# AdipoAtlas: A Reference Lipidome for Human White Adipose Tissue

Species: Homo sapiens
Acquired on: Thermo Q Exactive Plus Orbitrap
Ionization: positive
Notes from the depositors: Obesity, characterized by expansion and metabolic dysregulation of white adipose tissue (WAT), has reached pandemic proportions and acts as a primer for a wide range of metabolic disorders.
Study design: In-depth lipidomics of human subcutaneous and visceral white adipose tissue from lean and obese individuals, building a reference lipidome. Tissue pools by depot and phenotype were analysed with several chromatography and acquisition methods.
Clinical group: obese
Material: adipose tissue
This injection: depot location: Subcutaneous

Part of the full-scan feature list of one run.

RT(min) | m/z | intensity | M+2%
6.95 | 159.970 | 2.6e6 | -
6.96 | 158.973 | 1.0e6 | -
6.96 | 176.023 | 8.9e5 | -
6.96 | 162.969 | 5.4e5 | -
6.97 | 193.986 | 4.1e5 | -
6.98 | 297.991 | 3.8e5 | -
7.00 | 453.294 | 2.4e5 | -
7.01 | 829.532 | 7.4e5 | -
7.01 | 511.328 | 6.3e5 | -
7.02 | 217.050 | 4.9e5 | -
7.02 | 214.085 | 4.8e5 | -
7.02 | 559.368 | 8.5e5 | -
7.03 | 830.536 | 2.9e5 | -
7.06 | 559.033 | 9.1e5 | -
7.07 | 474.291 | 6.9e5 | -
7.07 | 830.034 | 6.6e5 | -
7.07 | 545.286 | 3.9e5 | -
7.07 | 790.559 | 2.7e5 | -
7.07 | 555.336 | 2.5e5 | -
7.08 | 198.989 | 7.2e5 | -
7.08 | 559.702 | 4.6e5 | -
7.10 | 543.310 | 3.0e5 | -
7.11 | 821.535 | 3.4e5 | -
7.12 | 182.058 | 3.4e5 | -
7.12 | 157.084 | 2.9e5 | -
7.12 | 523.273 | 2.7e5 | -
7.13 | 542.809 | 5.2e5 | -
7.14 | 166.084 | 1.1e6 | -
7.15 | 553.339 | 5.1e5 | -
7.15 | 256.965 | 2.4e5 | -
7.15 | 474.255 | 4.1e5 | -
7.16 | 184.145 | 6.0e5 | -
7.16 | 509.805 | 2.9e5 | -
7.16 | 315.964 | 2.5e5 | -
7.17 | 214.085 | 5.9e5 | -
7.17 | 214.086 | 4.9e5 | -
7.17 | 201.072 | 3.9e5 | -
7.17 | 176.983 | 3.5e5 | -
7.17 | 173.079 | 2.5e5 | -
7.17 | 554.036 | 2.3e5 | -
